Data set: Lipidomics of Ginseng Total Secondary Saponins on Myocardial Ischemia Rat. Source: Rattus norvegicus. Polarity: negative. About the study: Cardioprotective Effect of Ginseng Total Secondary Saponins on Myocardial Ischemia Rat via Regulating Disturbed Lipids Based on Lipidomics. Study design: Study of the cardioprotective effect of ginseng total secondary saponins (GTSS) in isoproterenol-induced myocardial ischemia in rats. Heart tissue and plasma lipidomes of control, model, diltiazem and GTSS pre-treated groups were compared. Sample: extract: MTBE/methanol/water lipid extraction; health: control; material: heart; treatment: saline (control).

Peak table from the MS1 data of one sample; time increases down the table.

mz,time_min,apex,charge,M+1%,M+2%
1057.624,8.41,1.2e4,-,-,-
530.316,8.41,1.1e4,-,-,-
526.351,8.41,1.0e4,-,-,-
976.567,8.41,5.7e3,1,76,-
597.299,8.41,5.6e3,-,-,-
529.305,8.41,5.0e3,-,-,-
588.329,8.41,3.3e3,-,-,-
957.437,8.41,1.0e3,-,-,-
1029.591,8.42,1.4e4,1,54,-
818.500,8.42,7.7e3,1,48,-
959.647,8.42,4.9e3,-,-,-
503.804,8.42,3.0e3,-,-,-
1003.577,8.42,2.8e3,-,-,-
536.252,8.42,2.2e3,-,-,-
567.309,8.42,1.0e3,-,-,-
1047.562,8.44,1.3e4,1,42,-
827.561,8.44,1.2e4,-,-,-
914.552,8.44,1.1e4,1,59,-
1025.657,8.44,9.9e3,1,62,-
1017.702,8.44,9.2e3,-,-,-
715.470,8.44,9.1e3,1,35,-
1015.597,8.44,8.6e3,-,-,-
966.659,8.44,6.4e3,-,-,-
829.557,8.44,4.3e3,-,-,-
1078.621,8.44,4.2e3,-,-,-
541.289,8.44,3.7e3,-,-,-
870.526,8.44,3.3e3,-,-,-
987.641,8.44,2.7e3,-,-,-
1130.786,8.44,2.5e3,-,-,-
478.797,8.46,1.1e4,-,-,-
562.254,8.46,4.9e3,-,-,-
563.271,8.46,4.7e3,-,-,-
478.309,8.46,4.5e3,1,32,-
478.268,8.46,4.2e3,-,-,-
478.319,8.46,4.0e3,-,-,-
478.315,8.46,3.4e3,-,-,-
1080.556,8.46,3.3e3,-,-,-
478.258,8.46,3.1e3,-,-,-
904.574,8.46,2.6e3,-,-,-
614.267,8.48,1.2e4,1,30,-
682.254,8.48,4.5e3,-,-,-
535.303,8.48,4.2e3,-,-,-
450.269,8.49,9.6e3,-,-,-
917.599,8.49,7.4e3,-,-,-
523.282,8.49,5.8e3,1,36,-
967.663,8.49,3.0e3,-,-,-
684.348,8.49,2.9e3,-,-,-
473.267,8.51,2.8e3,-,-,-
529.291,8.51,1.7e3,-,-,-
970.614,8.53,5.0e3,-,-,-
873.526,8.53,4.6e3,1,45,-
954.582,8.53,4.2e3,-,-,-
967.614,8.53,2.9e3,-,-,-
885.525,8.53,2.3e3,-,-,-
1127.770,8.55,7.0e3,1,66,-
1079.607,8.55,4.5e3,-,-,-
594.340,8.55,4.1e3,-,-,-
653.228,8.55,4.1e3,-,-,-
449.770,8.55,4.0e3,-,-,-
1051.527,8.55,3.0e3,-,-,-
952.646,8.55,2.7e3,-,-,-
533.228,8.55,2.6e3,-,-,-
930.551,8.55,2.1e3,-,-,-
585.241,8.57,1.0e4,1,29,-
986.572,8.57,6.6e3,1,48,-
548.379,8.57,5.6e3,-,-,-
1037.657,8.57,4.8e3,-,-,-
939.640,8.57,3.4e3,-,-,-
600.342,8.57,9.4e2,-,-,-
958.614,8.58,1.1e4,1,53,-
499.281,8.58,7.9e3,-,-,-
664.283,8.58,6.1e3,-,-,-
534.244,8.58,3.8e3,-,-,-
504.354,8.58,1.8e3,-,-,-
1128.636,8.60,7.6e3,1,46,-
622.333,8.60,6.0e3,-,-,-
996.630,8.60,4.2e3,-,-,-
604.286,8.60,2.8e3,-,-,-
828.568,8.60,1.8e3,-,-,-
741.495,8.62,1.5e4,1,25,-
1071.576,8.62,5.7e3,1,67,-
660.349,8.62,4.8e3,-,-,-
517.246,8.62,2.6e3,-,-,-
949.557,8.64,1.3e4,1,38,-
1199.648,8.64,4.9e3,-,-,-
1099.611,8.66,8.6e3,1,57,-
735.294,8.66,7.6e3,1,36,-
916.568,8.66,4.6e3,-,-,-
620.356,8.66,4.2e3,-,-,-
466.294,8.67,1.4e4,1,20,-
504.310,8.67,1.3e4,1,25,-
485.283,8.67,5.3e3,-,-,-
1066.621,8.67,5.1e3,-,-,-
966.585,8.67,3.9e3,-,-,-
635.257,8.67,3.8e3,-,-,-
599.274,8.67,7.9e2,-,-,-
586.315,8.69,9.0e3,1,26,-
534.281,8.69,8.8e3,1,24,-
552.367,8.69,6.6e3,-,-,-
602.268,8.69,2.4e3,-,-,-
572.297,8.71,4.1e3,-,-,-
599.389,8.71,8.8e2,-,-,-
642.377,8.73,4.0e3,-,-,-
409.273,8.75,2.0e3,-,-,-
904.575,8.75,1.7e3,-,-,-
592.287,8.76,8.8e3,-,-,-
614.269,8.76,6.4e3,1,30,-
511.304,8.76,3.2e3,-,-,-
462.300,8.76,3.1e3,-,-,-
682.256,8.76,2.6e3,-,-,-
627.409,8.76,2.3e3,-,-,-
464.315,8.78,5.6e3,-,-,-
538.316,8.78,5.5e3,-,-,-
574.397,8.78,4.7e3,1,38,-
530.370,8.78,4.5e3,-,-,-
805.410,8.78,1.6e3,-,-,-
525.282,8.78,1.6e3,-,-,-
554.326,8.82,1.2e4,1,23,-
580.363,8.82,6.3e3,1,38,-
620.358,8.82,4.2e3,-,-,-
573.243,8.82,2.1e3,-,-,-
661.276,8.84,5.3e3,1,39,-
475.284,8.84,4.9e3,-,-,-
543.272,8.84,2.5e3,-,-,-
960.633,8.87,4.9e3,-,-,-
791.491,8.87,3.5e3,-,-,-
1091.730,8.91,1.0e4,1,65,-
492.310,8.91,3.2e3,-,-,-
568.374,8.91,3.1e3,-,-,-
568.409,8.91,1.7e3,-,-,-
568.313,8.91,1.5e3,-,-,-
568.320,8.91,1.4e3,-,-,-
588.331,8.93,3.1e3,-,-,-
569.355,8.95,4.5e3,-,-,-
618.378,8.96,4.6e3,-,-,-
623.237,8.96,3.4e3,-,-,-
1034.670,8.96,3.0e3,-,-,-
554.325,8.98,1.1e4,1,32,-
579.291,8.98,6.8e3,-,-,-
787.532,8.98,4.3e3,1,63,-
524.279,8.98,2.8e3,-,-,-
855.583,8.98,2.4e3,-,-,-
453.267,8.98,2.4e3,-,-,-
565.287,8.98,1.8e3,-,-,-
435.288,9.00,2.8e3,-,-,-
616.284,9.02,1.2e4,1,26,-
983.609,9.02,6.9e3,-,-,-
684.272,9.02,5.3e3,-,-,-
949.672,9.02,3.1e3,-,-,-
824.510,9.02,2.7e3,-,-,-
530.326,9.04,9.7e3,-,-,-
762.536,9.06,1.3e4,1,19,-
772.324,9.07,8.3e3,1,27,-
612.351,9.07,7.0e3,-,-,-
698.320,9.07,4.5e3,-,-,-
807.519,9.07,3.4e3,-,-,-
950.675,9.07,2.5e3,-,-,-
721.327,9.07,2.2e3,-,-,-
637.326,9.07,1.9e3,-,-,-
946.640,9.09,8.1e3,1,54,-
626.320,9.09,6.6e3,-,-,-
653.339,9.09,4.4e3,-,-,-
1124.619,9.09,4.2e3,-,-,-
568.214,9.09,3.1e3,3,97,-
1053.690,9.09,2.7e3,-,-,-
840.312,9.09,2.3e3,-,-,-
568.096,9.09,2.0e3,-,-,-
568.671,9.09,1.5e3,-,-,-
594.377,9.11,1.3e4,-,-,-
922.639,9.11,1.1e4,1,64,-
652.323,9.11,8.8e3,1,33,-
453.303,9.11,8.7e3,-,-,-
783.519,9.11,8.5e3,1,39,-
720.310,9.11,4.2e3,-,-,-
612.388,9.11,3.9e3,-,-,-
739.497,9.11,3.9e3,-,-,-
568.123,9.11,2.3e3,2,65,-
568.054,9.11,1.8e3,-,-,-
568.729,9.11,1.6e3,2,85,-
568.677,9.11,1.6e3,-,-,-
568.084,9.11,1.4e3,-,-,-
567.972,9.11,1.3e3,-,-,-
569.344,9.13,1.5e4,1,17,-
558.333,9.13,8.1e3,1,50,56
636.323,9.13,4.7e3,-,-,-
569.382,9.13,4.5e3,-,-,-
1117.743,9.13,4.5e3,-,-,-
545.864,9.13,4.4e3,-,-,-
1081.697,9.13,3.9e3,-,-,-
568.133,9.13,2.9e3,3,139,-
568.106,9.13,2.4e3,-,-,-
568.075,9.13,2.1e3,2,106,-
568.789,9.13,1.9e3,2,107,-
636.309,9.13,1.8e3,-,-,-
568.702,9.13,1.7e3,2,100,-
568.688,9.13,1.7e3,-,-,-
568.001,9.13,1.7e3,-,-,-
568.008,9.13,1.4e3,-,-,-
568.059,9.13,1.1e3,-,-,-
612.369,9.14,2.1e3,-,-,-
